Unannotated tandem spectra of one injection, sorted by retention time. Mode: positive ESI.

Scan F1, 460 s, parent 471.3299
128.954	441
200.951	811
471.329	10000

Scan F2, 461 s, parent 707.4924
707.492	10000

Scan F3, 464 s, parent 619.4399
269.937	70
287.947	74
289.942	82
290.928	91
331.954	180
351.959	167
353.953	88
393.970	327
395.968	74
413.978	249
415.974	186
455.989	262
457.986	112
475.994	295
477.990	663
478.987	81
540.005	1586
541.008	166
558.019	515
619.439	10000

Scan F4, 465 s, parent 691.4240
158.966	449
200.956	786
216.922	643
218.920	412
226.950	1175
352.909	384
620.439	458
691.423	10000

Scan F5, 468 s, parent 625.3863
477.989	470
540.007	1151
622.029	10000
623.031	2578
625.383	760

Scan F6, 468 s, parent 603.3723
90.975	68
200.951	189
216.919	106
310.931	70
463.256	77
603.372	10000

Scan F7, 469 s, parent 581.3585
166.091	68
200.953	64
226.950	111
307.261	168
579.344	88
581.358	10000

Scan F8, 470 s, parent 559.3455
89.061	56
95.087	107
158.965	82
216.921	96
226.951	84
307.261	260
308.270	59
351.325	61
557.390	52
559.346	10000

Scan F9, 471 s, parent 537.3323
200.952	190
216.919	63
307.266	181
537.332	10000

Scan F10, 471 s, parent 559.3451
82.947	121
90.978	184
128.952	124
158.963	295
216.925	268
226.947	130
307.263	128
559.345	10000

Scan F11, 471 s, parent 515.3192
307.266	133
308.267	59
515.319	10000

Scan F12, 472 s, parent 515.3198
93.069	83
109.101	92
120.989	102
128.954	216
307.263	187
515.319	10000

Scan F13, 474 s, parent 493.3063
90.979	709
493.307	10000

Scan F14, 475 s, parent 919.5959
226.951	104
644.012	52
919.597	10000

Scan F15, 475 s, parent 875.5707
226.951	54
875.570	10000

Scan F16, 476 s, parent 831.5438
226.950	67
831.544	10000

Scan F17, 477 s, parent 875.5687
158.966	118
200.951	251
216.922	172
226.952	489
307.268	138
336.930	282
875.569	10000

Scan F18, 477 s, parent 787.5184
787.517	10000

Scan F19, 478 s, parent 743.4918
200.951	91
743.491	10000

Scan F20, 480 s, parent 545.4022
82.947	469
128.956	501
216.923	599
226.953	485
545.403	10000

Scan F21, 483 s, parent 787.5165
200.950	80
226.951	66
378.914	86
787.518	10000

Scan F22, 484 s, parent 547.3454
158.963	328
226.955	268
283.269	359
307.263	403
547.344	10000

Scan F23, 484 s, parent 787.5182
200.952	290
226.954	166
310.930	425
378.918	229
787.518	10000

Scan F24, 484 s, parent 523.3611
128.956	161
283.262	261
455.177	177
523.362	10000

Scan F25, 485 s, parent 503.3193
128.955	198
174.955	164
283.265	753
501.384	244
503.319	10000

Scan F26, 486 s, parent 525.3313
216.065	453
216.922	1005
262.922	529
522.599	685
523.362	6616
525.333	10000

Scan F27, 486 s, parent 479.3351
132.990	1146
283.262	3911
479.337	10000

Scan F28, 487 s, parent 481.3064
90.977	497
206.893	329
479.335	710
481.307	10000

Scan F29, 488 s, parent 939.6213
158.963	396
200.955	519
216.928	358
226.951	550
336.928	349
462.880	258
530.876	283
939.623	10000

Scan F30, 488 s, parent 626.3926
541.007	1122
623.031	10000
624.035	2446
626.389	1764

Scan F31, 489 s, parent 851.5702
200.951	91
226.950	105
851.571	10000

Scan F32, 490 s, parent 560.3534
128.952	68
216.937	99
218.919	68
226.951	211
309.278	238
310.281	75
560.354	10000

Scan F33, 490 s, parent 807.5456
200.954	69
226.953	60
807.544	10000

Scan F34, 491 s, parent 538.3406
64.979	143
90.977	128
128.953	93
200.952	505
216.923	102
218.921	71
256.265	92
282.286	110
309.277	250
310.286	158
538.340	10000

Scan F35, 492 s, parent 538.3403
64.979	168
128.956	128
158.962	114
200.950	832
216.922	237
309.280	253
538.339	10000

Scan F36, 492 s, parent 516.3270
309.279	454
310.283	90
513.506	60
516.327	10000

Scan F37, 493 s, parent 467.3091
80.949	1036
128.952	775
467.307	10000

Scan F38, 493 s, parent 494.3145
90.978	103
128.959	108
158.967	107
309.278	270
494.314	10000

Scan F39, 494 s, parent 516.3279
128.955	483
200.953	429
516.327	10000

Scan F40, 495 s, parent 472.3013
200.952	4336
472.302	10000

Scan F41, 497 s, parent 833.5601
226.953	56
833.559	10000

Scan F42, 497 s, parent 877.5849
200.950	101
226.948	105
309.275	66
336.927	141
411.186	74
877.586	10000

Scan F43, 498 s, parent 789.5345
789.533	10000

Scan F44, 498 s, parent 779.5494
158.967	79
200.949	76
216.919	87
226.951	62
309.278	258
368.886	85
401.294	68
438.873	56
779.549	10000

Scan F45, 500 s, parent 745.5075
158.964	74
200.953	123
226.951	70
336.927	115
401.302	52
745.507	10000

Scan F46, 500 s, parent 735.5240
128.954	61
158.964	72
200.953	197
226.953	78
401.294	89
735.524	10000

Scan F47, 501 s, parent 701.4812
200.953	51
226.953	260
644.020	52
701.482	10000

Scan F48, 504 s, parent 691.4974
82.944	536
90.978	608
158.965	785
200.950	1504
216.921	2158
218.924	648
226.953	2739
352.896	654
691.497	10000

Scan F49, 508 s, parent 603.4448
200.953	1714
206.893	519
216.918	723
603.444	10000

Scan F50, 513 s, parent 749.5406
82.945	720
200.951	493
216.921	1462
226.952	2084
342.865	522
352.893	540
749.540	10000

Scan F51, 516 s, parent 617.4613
125.991	275
200.950	189
269.938	220
289.952	170
311.952	192
331.951	488
351.960	191
353.957	304
391.979	240
393.972	702
395.960	196
413.978	819
415.974	567
455.987	736
457.984	248
475.995	980
477.991	1445
540.005	4043
541.011	230
558.016	1460
583.370	222
617.461	10000

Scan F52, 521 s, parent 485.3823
80.948	444
90.977	399
158.966	500
184.886	320
226.953	459
228.228	485
283.263	560
311.301	290
485.381	10000

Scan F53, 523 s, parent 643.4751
121.016	590
137.009	431
200.950	988
226.951	590
643.479	10000

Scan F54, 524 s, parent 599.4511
190.925	400
200.952	2450
216.923	369
226.951	375
311.296	277
312.306	302
596.596	422
597.608	221
599.451	10000

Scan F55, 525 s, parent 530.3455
158.961	517
184.886	673
190.921	1105
200.952	2234
326.898	594
337.311	511
530.342	10000

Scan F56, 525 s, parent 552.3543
158.963	1755
216.922	1643
550.634	10000
552.360	2373

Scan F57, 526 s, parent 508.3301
184.889	3884
283.262	2861
508.329	10000

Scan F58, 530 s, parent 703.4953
90.979	407
158.967	495
200.951	347
226.951	3489
300.896	228
362.852	250
362.925	777
699.981	398
701.499	216
703.498	10000

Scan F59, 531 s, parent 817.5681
80.949	168
158.968	280
200.953	399
216.923	466
226.950	901
294.859	175
410.868	240
442.839	151
817.563	10000

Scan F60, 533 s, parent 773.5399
158.964	638
200.951	1060
226.951	2573
320.863	470
329.241	1183
330.240	391
368.889	465
430.915	574
635.488	381
773.538	10000

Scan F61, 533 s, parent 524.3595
184.890	4058
252.879	8306
522.593	10000
524.354	5078

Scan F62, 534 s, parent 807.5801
158.962	693
200.951	1049
226.951	972
264.927	421
336.927	557
807.578	10000

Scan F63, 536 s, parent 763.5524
158.966	154
200.957	242
216.924	510
226.952	859
352.901	165
362.929	97
368.888	103
420.891	217
761.507	114
763.555	10000

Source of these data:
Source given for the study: Marine Sediment
Acquired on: impact
Study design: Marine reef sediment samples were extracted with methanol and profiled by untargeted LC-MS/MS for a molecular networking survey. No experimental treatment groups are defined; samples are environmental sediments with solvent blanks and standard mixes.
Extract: 50% methanol
Material: marine reef sediment
Method: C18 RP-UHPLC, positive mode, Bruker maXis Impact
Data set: SEED Sediment Samples Dec 2018
